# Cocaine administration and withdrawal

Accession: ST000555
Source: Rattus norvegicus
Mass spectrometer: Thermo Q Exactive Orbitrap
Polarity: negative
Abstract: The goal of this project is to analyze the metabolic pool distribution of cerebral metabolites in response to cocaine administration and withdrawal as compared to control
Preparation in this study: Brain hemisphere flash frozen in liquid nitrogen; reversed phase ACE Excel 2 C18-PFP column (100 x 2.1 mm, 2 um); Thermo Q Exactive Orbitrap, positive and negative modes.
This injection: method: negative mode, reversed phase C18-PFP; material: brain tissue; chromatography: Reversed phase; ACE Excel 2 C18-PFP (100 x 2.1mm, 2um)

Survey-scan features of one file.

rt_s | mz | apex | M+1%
33 | 233.0 | 7.4e4 | 10
35 | 259.0 | 2.9e5 | 9
35 | 390.7 | 2.0e5 | -
35 | 454.7 | 1.5e5 | -
35 | 147.0 | 1.4e5 | 9
35 | 366.8 | 9.0e4 | -
35 | 488.6 | 7.6e4 | -
35 | 552.5 | 4.4e4 | -
36 | 96.9 | 1.2e6 | -
36 | 292.9 | 6.0e5 | 1
36 | 145.0 | 4.9e5 | -
36 | 356.9 | 3.0e5 | -
36 | 101.0 | 2.3e5 | -
36 | 171.0 | 2.1e5 | 5
36 | 399.0 | 2.0e5 | -
36 | 269.0 | 1.9e5 | 4
36 | 495.7 | 1.1e5 | 42
36 | 177.0 | 9.7e4 | -
36 | 174.1 | 6.2e4 | -
36 | 386.9 | 4.8e4 | -
36 | 242.9 | 4.7e4 | -
36 | 289.1 | 4.5e4 | -
36 | 300.1 | 4.0e5 | 10
36 | 397.9 | 3.0e5 | -
36 | 433.6 | 6.9e4 | -
36 | 770.6 | 6.3e4 | -
36 | 199.1 | 6.0e4 | -
37 | 238.0 | 2.4e5 | 4
37 | 430.9 | 1.0e5 | -
37 | 715.7 | 8.0e4 | -
37 | 714.8 | 7.2e4 | -
37 | 475.9 | 7.2e4 | -
37 | 616.7 | 7.0e4 | -
37 | 378.0 | 6.3e4 | -
37 | 336.0 | 5.3e4 | -
37 | 855.7 | 5.2e4 | -
37 | 241.2 | 5.0e4 | -
37 | 355.8 | 4.8e4 | -
37 | 175.1 | 4.7e4 | 22
37 | 146.1 | 7.2e5 | -
37 | 140.0 | 5.6e5 | 5
37 | 258.1 | 3.3e5 | -
37 | 281.0 | 1.2e5 | -
37 | 561.9 | 9.9e4 | -
37 | 518.9 | 9.9e4 | 24
37 | 280.1 | 9.8e4 | -
37 | 102.0 | 8.9e4 | -
37 | 421.0 | 8.0e4 | 19
37 | 157.0 | 7.1e4 | 9
37 | 666.9 | 4.5e4 | -
37 | 440.9 | 4.4e4 | -
37 | 132.1 | 4.3e4 | -
37 | 895.8 | 4.2e4 | -
37 | 333.1 | 2.5e6 | 11
37 | 244.0 | 7.0e5 | -
37 | 323.1 | 1.6e5 | -
37 | 469.9 | 1.3e5 | 14
37 | 463.9 | 1.0e5 | -
37 | 329.0 | 7.0e4 | -
37 | 656.8 | 6.5e4 | -
37 | 506.0 | 5.9e4 | -
37 | 744.9 | 5.6e4 | 40
37 | 646.9 | 5.0e4 | 44
37 | 193.1 | 4.8e4 | -
37 | 652.8 | 4.3e4 | -
38 | 195.1 | 2.1e6 | 8
38 | 218.0 | 2.9e5 | 8
38 | 220.1 | 1.0e5 | -
38 | 358.9 | 8.0e4 | 10
38 | 427.0 | 7.9e4 | -
38 | 565.1 | 5.7e4 | -
38 | 154.0 | 5.0e4 | -
38 | 548.0 | 4.9e4 | 23
38 | 541.9 | 4.3e4 | -
38 | 165.0 | 2.3e5 | -
38 | 135.0 | 1.4e5 | -
39 | 245.0 | 1.8e5 | 21
39 | 266.8 | 6.6e4 | -
39 | 606.1 | 6.4e4 | 36
39 | 628.1 | 4.4e4 | -
39 | 124.0 | 5.8e5 | 6
39 | 236.1 | 1.0e5 | 14
39 | 182.9 | 9.2e4 | -
39 | 88.0 | 8.5e4 | -
39 | 104.1 | 8.2e4 | -
39 | 644.1 | 6.2e4 | 24
39 | 382.2 | 6.0e4 | 32
39 | 335.9 | 5.0e4 | -
39 | 388.8 | 5.0e4 | -
39 | 313.9 | 4.9e4 | -
39 | 282.9 | 4.7e4 | -
39 | 864.8 | 4.7e4 | 42
39 | 200.9 | 4.6e4 | -
39 | 451.8 | 4.5e4 | -
40 | 214.0 | 1.1e6 | 7
40 | 145.0 | 4.5e5 | -
40 | 252.0 | 4.8e4 | -
40 | 450.9 | 4.6e4 | -
40 | 525.8 | 4.5e4 | -
40 | 118.1 | 2.7e5 | -
40 | 393.9 | 1.4e5 | 21
40 | 332.1 | 1.1e5 | -
40 | 298.1 | 1.0e5 | 25
40 | 305.1 | 8.8e4 | 32
40 | 400.9 | 8.5e4 | -
41 | 179.0 | 2.6e6 | 7
41 | 325.0 | 2.4e5 | 13
41 | 185.1 | 2.3e5 | -
41 | 435.9 | 1.2e5 | 18
41 | 318.1 | 1.1e5 | -
41 | 143.0 | 9.7e4 | -
41 | 117.0 | 8.6e4 | -
41 | 286.0 | 5.9e4 | -
41 | 260.9 | 5.8e4 | -
41 | 388.0 | 5.2e4 | -
41 | 279.0 | 4.4e4 | -
41 | 263.0 | 4.4e4 | -
41 | 186.1 | 6.1e5 | 9
41 | 89.0 | 4.3e5 | 10
41 | 366.0 | 3.7e5 | 27
41 | 358.9 | 3.5e5 | 16
41 | 119.0 | 2.4e5 | 8
41 | 161.0 | 1.9e5 | -
41 | 113.0 | 1.7e5 | 10
41 | 101.0 | 1.7e5 | -
41 | 373.0 | 1.2e5 | 27
41 | 404.0 | 9.3e4 | -
41 | 92.0 | 7.4e4 | -
41 | 93.1 | 6.6e4 | -
41 | 184.1 | 5.9e4 | -
41 | 372.2 | 5.7e4 | -
41 | 149.0 | 5.1e4 | -
41 | 403.0 | 5.0e4 | -
41 | 105.1 | 5.0e4 | -
41 | 123.2 | 4.6e4 | -
41 | 130.1 | 4.3e4 | -
42 | 365.1 | 1.3e5 | -
42 | 397.0 | 1.1e5 | -
42 | 381.0 | 6.5e4 | -
42 | 350.3 | 5.8e4 | -
42 | 151.1 | 5.0e4 | -
42 | 278.4 | 4.4e4 | -
42 | 164.0 | 8.0e5 | 8
42 | 344.0 | 5.4e5 | 15
42 | 351.0 | 3.3e5 | 19
42 | 87.0 | 1.6e5 | -
42 | 128.0 | 6.0e5 | -
42 | 308.0 | 1.9e5 | 11
42 | 385.1 | 1.5e5 | 17
42 | 376.2 | 1.3e5 | -
42 | 315.1 | 1.2e5 | -
42 | 349.1 | 9.6e4 | -
42 | 346.9 | 5.7e4 | -
43 | 173.1 | 3.1e5 | 10
43 | 357.0 | 1.0e5 | -
43 | 540.6 | 7.0e4 | -
43 | 167.0 | 6.2e6 | 7
43 | 335.0 | 1.6e6 | 11
43 | 502.0 | 7.2e4 | -
43 | 676.5 | 6.3e4 | 32
44 | 91.0 | 2.7e6 | 4
44 | 154.1 | 2.9e5 | 10
44 | 134.9 | 2.6e5 | 6
44 | 183.0 | 4.7e4 | -
45 | 509.0 | 3.7e5 | 18
45 | 515.1 | 1.4e5 | 21
45 | 161.0 | 1.3e5 | 8
45 | 496.1 | 1.1e5 | 24
45 | 221.1 | 5.5e4 | -
45 | 341.0 | 5.3e5 | 12
45 | 114.0 | 4.1e5 | 7
45 | 682.9 | 2.8e5 | 28
45 | 561.9 | 7.4e4 | 22
45 | 119.0 | 4.7e4 | -
46 | 166.0 | 3.3e5 | -
46 | 386.9 | 7.1e4 | -
46 | 158.0 | 8.7e4 | 17
48 | 251.1 | 5.0e4 | -
48 | 531.8 | 4.2e4 | -
49 | 253.1 | 1.4e6 | 9
49 | 507.0 | 1.3e5 | 27
49 | 173.1 | 1.7e5 | -
49 | 427.0 | 1.0e5 | 17
49 | 677.1 | 1.2e5 | 28
51 | 503.1 | 1.3e6 | 19
51 | 341.0 | 5.3e4 | 14
52 | 389.1 | 2.1e5 | 20
52 | 892.9 | 4.7e4 | 35
53 | 116.0 | 2.2e5 | 7
53 | 266.1 | 6.2e4 | 15
54 | 179.0 | 2.1e5 | 8
55 | 304.0 | 2.3e5 | 13
55 | 151.0 | 2.9e5 | 7
55 | 235.1 | 1.1e5 | 12
55 | 817.0 | 6.1e4 | 29
56 | 665.0 | 9.1e5 | 26
58 | 862.0 | 9.8e4 | 39
59 | 196.0 | 4.8e5 | 12
59 | 393.0 | 8.8e4 | 17
59 | 612.1 | 4.9e4 | 24
60 | 415.2 | 1.4e5 | 18
61 | 665.1 | 7.3e5 | 25
61 | 283.1 | 9.3e4 | 15
61 | 201.1 | 7.6e4 | 11
62 | 867.1 | 5.8e4 | 36
62 | 363.0 | 6.4e4 | 14
63 | 181.0 | 2.3e5 | 9
64 | 303.0 | 4.3e4 | 12
64 | 192.0 | 3.1e5 | 10
64 | 148.0 | 2.4e5 | 10
64 | 147.1 | 8.0e4 | -
65 | 151.0 | 4.9e5 | 9
66 | 979.0 | 1.3e5 | 37
66 | 349.2 | 5.6e4 | 18
66 | 357.1 | 8.4e4 | 19
68 | 165.0 | 8.2e4 | 9
68 | 122.0 | 7.8e4 | 7
68 | 183.0 | 1.3e5 | 12
69 | 827.1 | 1.4e6 | 30
72 | 299.1 | 4.7e4 | -
75 | 168.0 | 5.7e4 | 12
75 | 135.0 | 6.4e4 | 9
76 | 180.0 | 9.8e4 | 12
78 | 989.1 | 1.6e6 | 37
78 | 223.0 | 2.8e5 | 12
78 | 206.1 | 6.9e4 | 12
79 | 242.1 | 9.6e4 | 26
81 | 575.3 | 5.0e4 | 22
82 | 656.3 | 4.5e4 | 16
83 | 737.3 | 1.4e5 | -
83 | 236.1 | 1.1e5 | 13
83 | 385.2 | 6.6e4 | 19
83 | 818.4 | 5.2e5 | 25
83 | 130.0 | 3.6e5 | 6
83 | 737.9 | 6.0e4 | -
83 | 344.1 | 5.2e4 | 17
84 | 899.4 | 5.5e5 | 28
84 | 980.5 | 4.1e5 | 37
84 | 278.1 | 2.0e5 | 14
84 | 557.0 | 9.3e4 | 26
84 | 266.1 | 5.8e4 | 12
84 | 318.0 | 2.4e5 | 18
84 | 274.1 | 6.5e4 | 14
85 | 521.9 | 9.6e4 | 20
85 | 194.1 | 6.3e4 | 15
85 | 438.0 | 6.1e4 | 30
86 | 243.0 | 1.1e6 | 11
86 | 111.0 | 6.3e5 | -
86 | 486.9 | 5.8e5 | 17
86 | 133.0 | 7.6e5 | 8
86 | 220.1 | 1.2e5 | 11
86 | 393.1 | 1.1e5 | 20
87 | 130.1 | 6.6e5 | 7
87 | 462.0 | 4.7e4 | -
88 | 218.1 | 1.6e6 | 10
88 | 437.0 | 3.4e5 | 20
88 | 232.0 | 7.3e4 | 15
89 | 501.2 | 5.8e4 | -
89 | 257.0 | 4.6e4 | -
89 | 384.1 | 9.2e4 | 23
89 | 204.0 | 8.5e4 | 12
90 | 247.0 | 1.2e5 | 13
90 | 443.2 | 3.2e5 | 23
90 | 243.2 | 5.2e4 | 26
91 | 283.1 | 3.2e5 | 11
91 | 314.1 | 8.6e4 | 16
92 | 216.1 | 4.6e4 | 19
93 | 405.1 | 3.4e5 | 18
93 | 811.0 | 6.0e4 | 38
94 | 673.1 | 1.8e5 | 31
94 | 802.2 | 8.2e4 | -
94 | 267.1 | 3.3e6 | 12
94 | 535.0 | 6.7e5 | 25
94 | 802.9 | 3.9e5 | 36
94 | 275.1 | 2.9e5 | 13
94 | 135.0 | 8.7e4 | 5
94 | 542.9 | 5.7e4 | 19
95 | 697.0 | 1.2e5 | 24
95 | 208.0 | 8.5e4 | 11
95 | 429.2 | 1.4e5 | 20
95 | 229.1 | 4.9e4 | 9
96 | 380.2 | 2.1e5 | 16
96 | 283.1 | 1.5e5 | -
97 | 412.1 | 1.1e5 | 23
97 | 284.1 | 7.7e4 | 14
97 | 282.1 | 9.9e5 | -
97 | 565.1 | 1.1e5 | 26
97 | 203.0 | 8.9e4 | -
97 | 847.9 | 7.5e4 | 52
97 | 259.1 | 7.2e4 | 12
99 | 251.1 | 5.8e4 | 13
100 | 344.0 | 5.4e4 | 22
101 | 157.1 | 6.4e4 | 7
101 | 437.3 | 5.9e4 | 24
101 | 210.1 | 5.1e4 | 14
102 | 176.1 | 4.2e4 | 14
102 | 395.2 | 6.6e4 | 14
102 | 400.2 | 4.3e4 | -
103 | 369.2 | 1.0e5 | -
104 | 238.0 | 1.5e5 | 21
104 | 854.2 | 5.0e4 | 44
106 | 279.1 | 9.6e4 | 15
106 | 416.2 | 9.6e4 | 24
107 | 267.0 | 2.2e5 | 14
107 | 426.2 | 5.6e4 | 28
108 | 369.1 | 1.1e5 | -
109 | 585.0 | 6.1e5 | 21
109 | 292.1 | 6.1e5 | 14
109 | 202.1 | 7.0e4 | 11
109 | 207.1 | 4.7e4 | -
109 | 395.1 | 1.4e5 | 19
111 | 233.0 | 9.2e5 | 9
111 | 243.1 | 4.6e4 | 13
112 | 296.1 | 8.3e4 | 16
112 | 364.2 | 4.4e4 | 17
112 | 352.0 | 1.1e5 | 22
113 | 272.0 | 4.8e4 | 13
113 | 411.2 | 5.5e4 | 23
114 | 453.2 | 6.8e4 | 28
116 | 172.0 | 9.6e5 | 9
116 | 311.1 | 5.3e4 | 19
116 | 245.1 | 5.1e4 | 19
116 | 171.2 | 7.1e4 | -
116 | 549.2 | 5.5e4 | 29
117 | 368.1 | 1.1e5 | 30
118 | 274.1 | 6.6e5 | 11
118 | 164.1 | 6.5e5 | 11
118 | 434.1 | 6.6e4 | 24
118 | 217.1 | 2.5e5 | 11
119 | 222.0 | 2.6e5 | 13
119 | 178.1 | 8.7e4 | 11
121 | 680.2 | 5.5e4 | 33
122 | 345.1 | 1.6e5 | 20
123 | 313.1 | 7.0e4 | 19
123 | 331.1 | 9.4e4 | 19
123 | 173.0 | 6.1e4 | -
124 | 337.1 | 5.9e4 | 17
124 | 518.2 | 4.2e5 | 27
124 | 258.0 | 4.0e5 | 12
124 | 777.0 | 1.3e5 | 39
124 | 235.1 | 7.4e4 | 17
126 | 309.2 | 5.9e4 | 31
127 | 363.1 | 1.3e5 | 17
128 | 188.0 | 3.8e5 | 11
128 | 326.1 | 1.8e5 | 16
128 | 144.0 | 8.6e4 | 13
128 | 515.0 | 7.1e4 | 32
129 | 518.2 | 7.2e4 | 30
129 | 353.2 | 6.8e4 | 14
129 | 682.9 | 5.1e4 | 34
130 | 356.1 | 1.6e6 | 17
130 | 712.9 | 8.0e5 | 35
130 | 712.2 | 1.4e5 | -
130 | 194.1 | 4.7e4 | 16
130 | 564.9 | 5.3e5 | 27
130 | 722.0 | 2.4e5 | 39
130 | 564.1 | 1.1e5 | -
130 | 395.2 | 6.4e4 | 34
131 | 208.1 | 2.9e6 | 15
131 | 417.1 | 5.9e5 | 32
131 | 365.1 | 4.4e5 | 20
131 | 207.3 | 4.1e5 | -
131 | 573.9 | 2.2e5 | 33
131 | 416.2 | 2.0e5 | -
131 | 648.3 | 1.1e5 | 44
131 | 439.3 | 5.7e4 | 22
131 | 412.1 | 2.7e5 | 34
131 | 272.1 | 2.0e5 | 15
131 | 411.3 | 1.2e5 | -
131 | 549.2 | 7.4e4 | 33
131 | 568.9 | 6.5e4 | 39
131 | 638.3 | 5.8e4 | 62
132 | 203.1 | 3.3e6 | 12
132 | 407.0 | 8.3e5 | 23
132 | 544.1 | 2.3e5 | 26
132 | 427.2 | 8.7e4 | -
132 | 350.2 | 6.7e4 | 17
132 | 633.3 | 1.5e5 | 51
132 | 429.2 | 7.7e4 | 26
132 | 839.1 | 4.4e4 | 54
133 | 241.1 | 1.4e5 | 14
133 | 222.1 | 7.5e4 | 20
133 | 258.1 | 6.4e4 | 18
133 | 420.2 | 4.3e4 | 24
135 | 356.1 | 2.7e5 | 16
136 | 414.2 | 5.2e4 | 22
137 | 249.1 | 3.4e5 | 14
137 | 499.0 | 8.5e4 | 28
138 | 176.0 | 3.0e5 | 11
139 | 194.1 | 6.7e5 | 12
141 | 258.1 | 5.1e4 | 15
143 | 122.0 | 5.8e4 | 8
143 | 389.1 | 2.6e5 | 19
144 | 267.1 | 6.6e4 | 13
145 | 269.1 | 1.2e5 | 16
146 | 260.1 | 5.1e4 | -
147 | 231.1 | 1.6e5 | 12
149 | 446.2 | 6.6e4 | 21
151 | 380.1 | 1.1e5 | 22
153 | 221.1 | 5.1e4 | 12
